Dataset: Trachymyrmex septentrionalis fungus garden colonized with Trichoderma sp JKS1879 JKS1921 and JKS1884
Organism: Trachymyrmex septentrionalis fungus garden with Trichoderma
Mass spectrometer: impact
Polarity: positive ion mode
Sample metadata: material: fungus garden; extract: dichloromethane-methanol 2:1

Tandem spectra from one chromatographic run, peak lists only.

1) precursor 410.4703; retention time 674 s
[125.024, 5];[161.098, 5];[173.130, 5];[179.067, 5];[223.098, 5];[268.119, 5];[284.345, 10];[287.238, 5];[300.328, 15];[301.328, 5];
[323.180, 5];[410.469, 100]

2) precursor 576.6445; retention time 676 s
[133.034, 37];[156.145, 23];[219.170, 38];[239.239, 44];[267.272, 22];[268.305, 23];[270.308, 37];[282.321, 28];[284.329, 28];[296.328, 26];
[300.321, 100];[324.361, 56];[326.362, 40];[437.221, 23];[561.591, 32];[562.661, 29];[574.579, 27];[576.643, 75]

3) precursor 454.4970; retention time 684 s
[111.086, 6];[184.206, 5];[258.284, 4];[282.321, 9];[283.313, 6];[284.293, 4];[284.334, 12];[285.333, 7];[286.347, 5];[299.336, 4];
[300.324, 18];[301.327, 5];[312.086, 5];[338.375, 9];[339.394, 4];[340.399, 5];[397.427, 4];[452.517, 100]

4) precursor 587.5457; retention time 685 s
[135.120, 2];[268.309, 4];[268.978, 2];[298.300, 2];[308.334, 2];[370.387, 2];[585.531, 4];[585.620, 4];[587.545, 100]

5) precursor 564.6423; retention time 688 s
[256.304, 1];[281.293, 2];[282.278, 12];[283.283, 2];[284.329, 1];[299.303, 2];[300.320, 1];[309.324, 1];[310.309, 12];[311.312, 3];
[312.356, 1];[327.337, 1];[328.355, 1];[340.392, 1];[564.641, 100]

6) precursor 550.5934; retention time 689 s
[110.109, 3];[123.119, 3];[267.269, 12];[268.285, 5];[270.316, 5];[282.309, 8];[284.327, 6];[296.330, 30];[297.333, 3];[298.343, 5];
[314.251, 3];[356.386, 21];[357.389, 3];[534.580, 4];[534.606, 8];[535.599, 4];[548.598, 6];[550.590, 100]

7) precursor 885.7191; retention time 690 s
[207.096, 6];[335.168, 9];[391.290, 6];[405.205, 5];[447.338, 6];[491.333, 5];[501.341, 9];[501.370, 7];[573.372, 13];[573.490, 10];
[609.256, 6];[753.599, 6];[756.618, 6];[757.592, 100];[758.591, 43];[759.605, 11];[781.609, 5];[885.717, 12]

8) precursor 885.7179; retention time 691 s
[139.073, 6];[207.097, 20];[305.145, 6];[391.289, 5];[501.353, 10];[551.508, 8];[560.379, 6];[573.481, 11];[602.393, 5];[615.418, 7];
[645.508, 7];[756.603, 6];[757.595, 100];[758.602, 64];[759.598, 16];[781.583, 13];[883.677, 7];[883.722, 7]

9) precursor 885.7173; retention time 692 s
[165.163, 6];[195.067, 7];[207.102, 20];[259.207, 6];[291.189, 7];[449.279, 7];[501.356, 17];[573.369, 6];[573.484, 9];[631.466, 7];
[688.572, 6];[757.599, 100];[758.603, 42];[759.610, 16];[781.642, 9];[782.610, 12];[867.695, 7];[885.715, 7]

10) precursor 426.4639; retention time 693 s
[95.087, 5];[173.214, 7];[198.181, 6];[198.226, 5];[213.238, 6];[240.251, 8];[282.324, 7];[300.325, 53];[301.325, 11];[302.335, 7];
[324.364, 9];[325.365, 5];[338.379, 35];[356.388, 30];[357.388, 18];[358.341, 5];[408.454, 8];[424.487, 100]

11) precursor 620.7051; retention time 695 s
[240.268, 4];[269.943, 4];[282.311, 3];[289.946, 4];[300.326, 29];[329.957, 3];[331.950, 5];[411.977, 3];[415.966, 5];[455.982, 5];
[457.982, 5];[476.001, 4];[477.990, 6];[540.010, 21];[541.004, 4];[558.021, 6];[618.697, 3];[620.706, 100]

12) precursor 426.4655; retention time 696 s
[99.084, 6];[170.184, 7];[184.199, 7];[272.304, 8];[282.315, 8];[284.331, 7];[300.326, 56];[301.322, 14];[324.372, 6];[325.364, 7];
[338.377, 95];[339.387, 17];[340.384, 11];[356.386, 46];[357.401, 6];[424.434, 9];[424.485, 100];[426.467, 20]

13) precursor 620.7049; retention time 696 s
[210.925, 4];[265.947, 3];[282.313, 5];[284.327, 4];[290.924, 5];[300.329, 14];[340.387, 3];[393.973, 5];[413.976, 5];[415.967, 4];
[455.985, 8];[475.991, 7];[477.988, 11];[540.008, 22];[558.026, 4];[618.623, 4];[618.673, 7];[620.704, 100]

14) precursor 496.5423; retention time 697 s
[282.316, 4];[300.236, 3];[300.324, 100];[301.330, 11];[328.379, 3];[494.566, 46];[496.537, 5]

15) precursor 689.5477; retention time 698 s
[173.131, 6];[191.113, 6];[254.242, 5];[352.351, 5];[433.310, 100];[434.264, 7];[434.318, 19];[435.313, 7];[686.414, 8];[686.452, 10];
[689.549, 12]

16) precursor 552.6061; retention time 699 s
[267.267, 16];[268.298, 8];[272.299, 6];[282.308, 6];[284.325, 11];[296.332, 65];[297.335, 11];[298.312, 9];[300.329, 9];[310.344, 6];
[314.306, 5];[338.374, 8];[356.386, 48];[357.388, 11];[534.589, 11];[550.356, 6];[550.594, 100];[552.603, 96]

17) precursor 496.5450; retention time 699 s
[188.154, 4];[268.293, 3];[282.321, 7];[300.327, 100];[301.329, 23];[333.024, 4];[493.539, 6];[494.560, 50]

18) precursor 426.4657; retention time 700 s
[156.176, 4];[184.209, 8];[200.239, 5];[226.255, 5];[254.291, 5];[282.311, 14];[283.320, 5];[300.326, 75];[301.329, 17];[324.361, 10];
[338.376, 100];[339.379, 31];[340.384, 5];[356.388, 68];[357.391, 25];[382.438, 5];[424.437, 6];[424.488, 100]

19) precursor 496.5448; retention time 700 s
[186.102, 3];[232.134, 3];[270.314, 4];[282.312, 11];[283.322, 5];[300.327, 100];[301.327, 22];[340.393, 4];[493.518, 4];[493.566, 4];
[494.475, 4];[494.562, 52]

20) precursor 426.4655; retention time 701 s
[100.116, 4];[142.165, 5];[184.210, 3];[226.256, 5];[282.314, 8];[284.333, 5];[300.327, 50];[301.326, 10];[302.343, 4];[310.353, 4];
[338.378, 100];[339.379, 22];[340.394, 15];[356.387, 61];[357.391, 9];[382.444, 7];[424.486, 67];[426.462, 16]

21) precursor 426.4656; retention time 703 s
[198.223, 6];[212.240, 3];[226.254, 3];[240.271, 4];[254.286, 4];[282.316, 9];[286.305, 3];[300.326, 42];[301.334, 15];[324.356, 3];
[338.377, 100];[339.379, 18];[340.387, 14];[356.385, 32];[357.386, 11];[424.485, 58];[426.471, 16]

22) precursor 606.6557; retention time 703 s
[165.097, 3];[242.252, 3];[243.122, 2];[267.270, 6];[268.271, 3];[270.327, 3];[284.299, 4];[284.328, 5];[296.330, 11];[323.328, 5];
[324.331, 4];[341.385, 3];[352.394, 6];[562.582, 3];[590.649, 3];[604.634, 8];[604.684, 3];[606.654, 100]

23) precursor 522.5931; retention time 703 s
[239.246, 4];[240.255, 3];[241.239, 4];[254.281, 3];[267.266, 3];[268.300, 4];[270.317, 7];[271.315, 3];[296.325, 7];[300.322, 4];
[328.368, 4];[338.366, 3];[339.393, 3];[353.395, 3];[356.392, 3];[417.247, 3];[520.586, 11];[522.591, 100]

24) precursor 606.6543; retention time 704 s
[95.095, 2];[195.094, 2];[195.130, 2];[267.263, 6];[268.275, 4];[270.312, 2];[282.310, 2];[284.287, 2];[296.333, 5];[323.333, 2];
[324.340, 2];[328.359, 2];[352.393, 7];[356.395, 2];[419.153, 1];[559.991, 2];[604.641, 3];[606.653, 100]

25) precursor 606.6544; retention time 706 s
[133.975, 3];[267.270, 8];[268.268, 4];[284.294, 6];[284.334, 3];[296.338, 5];[299.313, 3];[323.333, 8];[326.347, 3];[328.358, 5];
[352.402, 7];[354.365, 4];[356.380, 3];[408.428, 3];[494.469, 3];[590.640, 3];[604.674, 6];[606.657, 100]

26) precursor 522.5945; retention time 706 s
[161.140, 3];[208.077, 2];[244.265, 5];[267.268, 7];[268.302, 5];[269.303, 2];[270.316, 9];[272.312, 2];[282.312, 4];[284.327, 2];
[309.156, 2];[328.350, 4];[340.401, 6];[352.391, 3];[356.377, 4];[357.398, 3];[520.586, 8];[522.595, 100]

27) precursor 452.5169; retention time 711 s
[103.051, 4];[110.098, 3];[121.104, 3];[145.010, 3];[197.205, 3];[200.240, 6];[223.006, 3];[252.126, 3];[282.313, 5];[284.328, 9];
[300.329, 14];[323.338, 3];[328.360, 12];[340.355, 4];[341.365, 3];[366.415, 4];[435.466, 4];[452.516, 100]

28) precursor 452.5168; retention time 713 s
[183.061, 4];[198.228, 3];[199.028, 4];[199.182, 3];[240.981, 3];[254.289, 5];[272.291, 4];[282.317, 6];[284.331, 9];[300.323, 17];
[328.353, 19];[329.366, 7];[338.375, 3];[352.399, 5];[354.367, 3];[366.431, 3];[368.413, 3];[452.519, 100]

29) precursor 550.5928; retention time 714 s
[267.268, 11];[268.271, 3];[272.286, 3];[282.315, 5];[284.334, 7];[296.330, 30];[297.335, 5];[300.333, 5];[314.306, 5];[324.356, 2];
[338.381, 4];[339.380, 3];[356.389, 19];[534.588, 7];[535.603, 4];[548.566, 3];[548.604, 5];[550.597, 100]

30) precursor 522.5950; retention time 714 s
[95.090, 3];[123.113, 2];[169.093, 2];[239.236, 6];[241.242, 2];[256.308, 2];[267.271, 2];[268.297, 3];[269.291, 2];[270.313, 10];
[284.327, 3];[296.329, 2];[301.342, 2];[328.350, 2];[356.390, 3];[497.845, 2];[520.586, 4];[522.595, 100]

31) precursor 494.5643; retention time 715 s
[181.055, 2];[186.233, 3];[212.242, 3];[242.292, 3];[258.272, 2];[270.321, 2];[282.312, 7];[300.326, 75];[301.331, 12];[342.337, 6];
[352.354, 2];[356.381, 3];[370.366, 3];[437.208, 2];[492.550, 5];[494.564, 100]

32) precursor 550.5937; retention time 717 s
[267.268, 14];[270.322, 2];[272.299, 2];[282.310, 3];[284.328, 5];[295.296, 2];[296.332, 18];[297.338, 3];[298.318, 4];[300.325, 7];
[314.309, 5];[338.376, 2];[340.387, 5];[356.385, 15];[534.563, 4];[534.599, 5];[548.620, 7];[550.595, 100]

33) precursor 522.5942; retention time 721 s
[107.090, 2];[123.125, 2];[239.238, 8];[256.301, 2];[267.265, 3];[268.302, 2];[270.316, 5];[284.343, 3];[296.330, 4];[298.303, 2];
[351.103, 2];[352.357, 2];[356.384, 5];[357.396, 2];[436.483, 2];[507.563, 2];[520.587, 4];[522.593, 100]

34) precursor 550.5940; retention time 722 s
[267.267, 13];[268.269, 2];[282.314, 2];[284.328, 2];[296.287, 3];[296.330, 17];[297.330, 4];[298.309, 5];[300.330, 5];[301.333, 2];
[338.377, 3];[340.393, 2];[356.387, 16];[357.367, 3];[534.598, 6];[535.593, 2];[548.605, 3];[550.595, 100]

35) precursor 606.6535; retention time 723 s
[251.196, 1];[267.276, 2];[268.274, 2];[284.286, 2];[284.338, 2];[296.327, 6];[297.334, 2];[298.315, 1];[300.330, 3];[323.329, 4];
[328.361, 1];[340.393, 2];[352.390, 4];[353.398, 3];[356.399, 1];[590.668, 3];[604.669, 3];[606.655, 100]

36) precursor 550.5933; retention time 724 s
[267.267, 6];[268.274, 2];[270.312, 4];[282.312, 3];[284.324, 4];[285.331, 2];[296.291, 4];[296.330, 25];[297.335, 3];[298.302, 4];
[298.340, 3];[300.325, 3];[340.402, 2];[356.388, 18];[357.391, 6];[534.590, 5];[548.615, 4];[550.592, 100]

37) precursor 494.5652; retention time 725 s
[187.221, 3];[226.902, 2];[227.026, 2];[242.244, 2];[256.311, 2];[269.323, 2];[270.314, 4];[282.315, 3];[284.329, 2];[295.304, 2];
[300.323, 40];[301.290, 2];[301.329, 4];[309.142, 2];[328.357, 3];[342.338, 3];[492.538, 2];[494.564, 100]

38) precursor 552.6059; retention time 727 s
[267.268, 13];[272.291, 3];[282.316, 3];[284.331, 4];[296.333, 42];[297.331, 9];[298.312, 7];[300.326, 6];[356.387, 12];[357.390, 5];
[534.590, 7];[535.597, 3];[550.590, 100];[552.605, 61]

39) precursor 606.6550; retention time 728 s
[97.102, 2];[267.266, 6];[268.275, 2];[270.316, 2];[284.337, 3];[296.328, 9];[298.311, 2];[323.332, 6];[340.392, 2];[352.395, 7];
[353.407, 2];[354.378, 3];[356.384, 2];[590.630, 1];[591.653, 1];[604.633, 4];[604.674, 6];[606.656, 100]

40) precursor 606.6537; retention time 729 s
[267.263, 3];[270.316, 2];[284.334, 2];[295.306, 1];[296.333, 6];[299.305, 1];[300.327, 1];[323.332, 4];[324.340, 2];[328.371, 1];
[338.380, 1];[340.393, 2];[352.392, 5];[494.492, 1];[590.660, 3];[591.668, 2];[604.631, 4];[606.653, 100]

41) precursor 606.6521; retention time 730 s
[107.090, 2];[267.268, 7];[284.325, 3];[294.309, 2];[296.330, 9];[298.346, 2];[323.333, 4];[326.375, 2];[340.351, 1];[340.389, 2];
[352.392, 6];[353.397, 2];[354.369, 2];[356.383, 2];[590.663, 4];[591.662, 1];[604.650, 5];[606.654, 100]

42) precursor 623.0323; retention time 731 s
[289.942, 8];[331.955, 11];[351.955, 8];[373.963, 7];[393.969, 25];[413.975, 25];[415.971, 12];[455.985, 22];[457.979, 7];[475.991, 23];
[477.988, 35];[478.987, 7];[540.005, 100];[541.010, 16];[558.014, 28];[620.638, 6];[620.706, 67];[623.031, 100]

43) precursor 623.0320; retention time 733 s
[289.942, 8];[329.960, 7];[331.953, 7];[351.960, 8];[353.956, 5];[371.977, 5];[393.968, 20];[413.981, 14];[415.974, 13];[455.987, 17];
[457.985, 6];[475.992, 19];[477.987, 36];[540.004, 84];[541.007, 13];[558.015, 33];[620.708, 32];[623.032, 100]

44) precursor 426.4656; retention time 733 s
[155.117, 3];[172.207, 5];[184.892, 4];[200.236, 5];[272.292, 21];[273.296, 6];[274.303, 3];[284.331, 4];[300.332, 7];[338.372, 16];
[339.374, 4];[340.387, 4];[356.387, 17];[357.385, 4];[408.449, 4];[424.486, 100]

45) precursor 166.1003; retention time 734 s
[107.066, 11];[123.083, 5];[123.097, 5];[124.091, 100];[125.092, 19];[148.084, 3];[166.098, 4]

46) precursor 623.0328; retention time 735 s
[216.923, 10];[226.956, 10];[287.949, 7];[289.942, 7];[331.958, 18];[351.962, 8];[373.965, 7];[393.974, 20];[413.975, 13];[415.971, 12];
[455.988, 23];[475.995, 26];[477.989, 28];[540.006, 100];[541.009, 13];[558.020, 23];[620.704, 14];[623.034, 81]

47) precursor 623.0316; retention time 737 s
[125.992, 6];[269.937, 6];[289.944, 9];[331.949, 14];[351.962, 8];[393.969, 24];[413.974, 17];[415.972, 12];[455.984, 30];[457.980, 10];
[475.991, 22];[477.989, 40];[540.005, 100];[541.004, 8];[558.017, 41];[559.020, 5];[620.701, 8];[623.033, 98]

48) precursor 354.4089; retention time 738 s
[124.090, 3];[148.087, 1];[172.106, 4];[173.137, 2];[177.112, 1];[190.121, 1];[213.107, 1];[230.141, 16];[231.141, 3];[254.140, 9];
[281.800, 1];[295.121, 1];[295.151, 2];[296.143, 1];[310.317, 1];[354.407, 100]

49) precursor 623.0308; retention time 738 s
[204.975, 8];[289.945, 8];[290.931, 7];[331.953, 10];[351.960, 13];[353.954, 8];[373.966, 6];[393.968, 27];[413.976, 17];[415.971, 14];
[455.986, 21];[457.981, 6];[475.997, 22];[477.990, 41];[540.006, 100];[541.010, 13];[558.017, 31];[623.034, 100]

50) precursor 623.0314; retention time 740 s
[269.934, 5];[289.942, 8];[290.926, 5];[291.939, 5];[331.953, 13];[351.961, 8];[373.967, 5];[393.969, 21];[413.975, 16];[415.970, 13];
[455.986, 17];[457.982, 6];[475.993, 16];[477.988, 39];[540.007, 100];[541.007, 15];[558.014, 31];[623.033, 78]

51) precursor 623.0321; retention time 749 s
[289.943, 6];[291.940, 4];[331.954, 12];[333.948, 4];[351.960, 8];[353.956, 5];[373.963, 4];[393.968, 19];[413.976, 14];[415.972, 11];
[455.985, 19];[457.982, 6];[475.994, 22];[477.988, 45];[540.006, 100];[541.007, 11];[558.016, 34];[623.032, 99]

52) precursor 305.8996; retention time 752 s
[156.872, 8];[170.875, 8];[172.863, 29];[173.877, 10];[208.885, 12];[215.903, 20];[216.900, 7];[217.857, 7];[221.914, 13];[224.904, 13];
[225.884, 15];[225.903, 16];[226.896, 100];[227.898, 17];[249.914, 6];[253.911, 6];[254.891, 17];[255.893, 9]

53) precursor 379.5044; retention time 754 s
[113.968, 13];[115.964, 28];[131.981, 19];[133.974, 100];[151.984, 17];[154.962, 10];[174.902, 13];[210.924, 11];[240.910, 13];[245.942, 14];
[247.929, 13];[270.978, 10];[274.936, 10];[276.986, 11];[314.853, 11];[330.948, 11];[333.945, 15];[373.967, 10]

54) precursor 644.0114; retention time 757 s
[211.923, 7];[250.934, 7];[262.915, 8];[266.913, 9];[337.199, 7];[338.832, 8];[369.901, 7];[428.175, 8];[450.334, 8];[494.705, 9];
[509.969, 8];[544.665, 6];[582.043, 6];[601.935, 9];[602.024, 22];[603.026, 7];[623.025, 10];[644.009, 100]

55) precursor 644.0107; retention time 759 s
[220.846, 6];[248.895, 9];[269.942, 6];[381.768, 7];[427.924, 7];[435.892, 6];[446.844, 6];[481.857, 7];[501.731, 7];[516.831, 7];
[532.749, 7];[540.014, 7];[542.005, 7];[545.713, 8];[602.031, 39];[603.026, 7];[622.026, 21];[644.011, 100]

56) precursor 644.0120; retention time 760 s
[122.996, 8];[163.044, 7];[248.902, 12];[250.940, 20];[268.983, 7];[394.791, 8];[476.878, 7];[501.358, 7];[502.714, 10];[534.836, 7];
[538.019, 8];[540.006, 9];[541.996, 7];[582.007, 8];[602.024, 52];[621.913, 7];[622.027, 9];[644.015, 100]

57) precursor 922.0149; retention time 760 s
[301.150, 3];[303.838, 3];[464.846, 4];[519.414, 4];[545.852, 3];[608.817, 3];[611.712, 3];[622.028, 11];[625.646, 3];[677.978, 3];
[705.991, 3];[711.996, 3];[750.052, 3];[765.815, 3];[777.583, 3];[789.979, 4];[799.891, 3];[922.011, 100]

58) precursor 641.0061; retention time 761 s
[99.052, 11];[203.036, 7];[261.936, 7];[350.890, 10];[424.989, 10];[457.092, 7];[490.852, 8];[499.353, 8];[548.074, 9];[560.770, 8];
[590.695, 7];[602.021, 100];[603.017, 17];[603.952, 12];[604.013, 11];[622.026, 35];[623.028, 8];[640.999, 14]

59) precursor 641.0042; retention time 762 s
[237.934, 4];[244.862, 5];[250.932, 6];[268.883, 4];[435.007, 6];[438.876, 4];[465.823, 5];[473.954, 5];[496.834, 5];[529.802, 4];
[538.008, 12];[545.848, 4];[563.871, 5];[582.020, 12];[602.020, 100];[603.031, 10];[622.024, 14];[640.995, 11]

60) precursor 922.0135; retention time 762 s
[281.893, 3];[314.874, 3];[420.763, 3];[469.191, 3];[492.313, 4];[559.091, 3];[560.013, 3];[572.780, 3];[582.404, 3];[622.029, 16];
[622.080, 3];[636.661, 3];[705.985, 8];[730.766, 3];[733.682, 3];[767.239, 3];[790.008, 3];[922.017, 100]

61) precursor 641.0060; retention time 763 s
[125.996, 7];[250.936, 9];[352.950, 8];[391.755, 8];[393.962, 11];[469.697, 8];[469.857, 6];[477.981, 7];[479.008, 6];[485.337, 6];
[493.429, 7];[582.018, 18];[596.655, 6];[602.028, 100];[603.037, 9];[622.026, 19];[626.122, 6];[641.001, 9]

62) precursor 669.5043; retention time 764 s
[333.994, 3];[446.754, 4];[463.687, 3];[477.987, 9];[540.002, 9];[602.024, 28];[603.026, 8];[604.724, 4];[622.028, 100];[623.023, 10];
[624.028, 6];[641.005, 4];[641.547, 4]

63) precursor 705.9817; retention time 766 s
[124.097, 10];[152.986, 7];[238.924, 6];[333.934, 7];[337.990, 6];[434.877, 6];[478.279, 6];[539.959, 7];[582.018, 7];[602.021, 28];
[602.057, 23];[603.035, 9];[621.978, 8];[622.023, 20];[644.010, 100];[645.032, 9];[685.972, 12];[705.978, 33]

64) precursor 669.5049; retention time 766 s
[540.015, 6];[541.016, 6];[602.026, 22];[603.026, 3];[622.029, 100];[623.027, 15];[624.039, 3];[639.471, 4];[641.010, 5];[648.986, 4]

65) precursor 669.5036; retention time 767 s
[455.978, 4];[477.988, 5];[540.007, 5];[541.011, 3];[602.023, 34];[603.033, 5];[622.029, 100];[623.033, 14];[624.028, 4];[659.971, 4]

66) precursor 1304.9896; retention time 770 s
[621.925, 6];[622.026, 38];[623.039, 13];[683.956, 11];[701.963, 100];[702.960, 8];[703.970, 33];[704.950, 13];[705.979, 7];[706.987, 8];
[739.961, 6];[747.588, 6];[820.572, 6];[876.306, 6];[891.322, 6];[1064.880, 6];[1218.731, 6];[1304.970, 34]

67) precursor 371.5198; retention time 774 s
[120.984, 50];[124.088, 62];[151.040, 64];[175.010, 72];[231.057, 50];[276.985, 50];[290.929, 74];[299.999, 100];[311.938, 77];[316.129, 54];
[319.991, 65];[327.171, 53];[329.006, 53];[330.183, 77]

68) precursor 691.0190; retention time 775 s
[373.970, 8];[393.974, 9];[455.990, 8];[457.987, 9];[477.992, 14];[499.988, 11];[520.000, 31];[540.006, 91];[541.003, 15];[582.014, 42];
[602.023, 100];[603.020, 33];[622.030, 12];[639.494, 9];[648.984, 16];[649.501, 11];[650.990, 8];[675.950, 14]

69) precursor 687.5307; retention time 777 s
[148.995, 7];[477.992, 10];[499.997, 7];[519.998, 11];[540.010, 45];[582.014, 36];[602.022, 100];[603.023, 12];[622.037, 13];[638.984, 16];
[639.993, 11];[643.989, 7];[647.988, 8];[648.988, 62];[649.488, 12];[649.993, 16];[657.994, 15];[667.004, 7]

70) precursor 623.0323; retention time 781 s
[269.938, 5];[289.943, 7];[331.954, 11];[333.949, 6];[351.961, 8];[353.954, 5];[393.970, 22];[413.976, 16];[415.973, 12];[455.987, 19];
[457.983, 7];[475.993, 24];[477.989, 43];[478.990, 5];[540.005, 100];[541.008, 11];[558.015, 34];[623.032, 99]

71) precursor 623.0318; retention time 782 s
[289.943, 7];[291.939, 4];[331.954, 10];[351.960, 9];[353.954, 5];[393.970, 23];[413.977, 15];[415.971, 14];[455.987, 20];[457.983, 6];
[475.993, 24];[477.989, 39];[478.988, 5];[540.006, 100];[541.008, 11];[558.016, 35];[559.019, 5];[623.031, 90]

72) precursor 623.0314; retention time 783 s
[287.946, 5];[289.943, 7];[331.953, 12];[351.957, 8];[353.954, 5];[393.970, 22];[395.966, 5];[413.976, 16];[415.971, 15];[455.987, 20];
[457.983, 7];[475.993, 23];[477.988, 41];[478.987, 5];[540.005, 100];[541.008, 13];[558.016, 35];[623.031, 92]

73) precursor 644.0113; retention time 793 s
[227.968, 6];[387.923, 8];[415.005, 6];[453.974, 7];[455.983, 13];[478.972, 9];[518.008, 7];[539.992, 7];[542.009, 10];[582.024, 12];
[599.946, 6];[601.955, 6];[602.030, 66];[603.027, 8];[622.031, 7];[637.975, 7];[639.974, 8];[644.014, 100]

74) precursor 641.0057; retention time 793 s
[161.099, 6];[282.913, 5];[331.208, 5];[374.109, 5];[518.005, 8];[540.003, 11];[542.014, 7];[548.808, 5];[562.008, 5];[563.033, 5];
[581.958, 7];[582.025, 9];[582.997, 5];[602.021, 100];[603.044, 10];[605.729, 6];[637.973, 8];[641.007, 25]
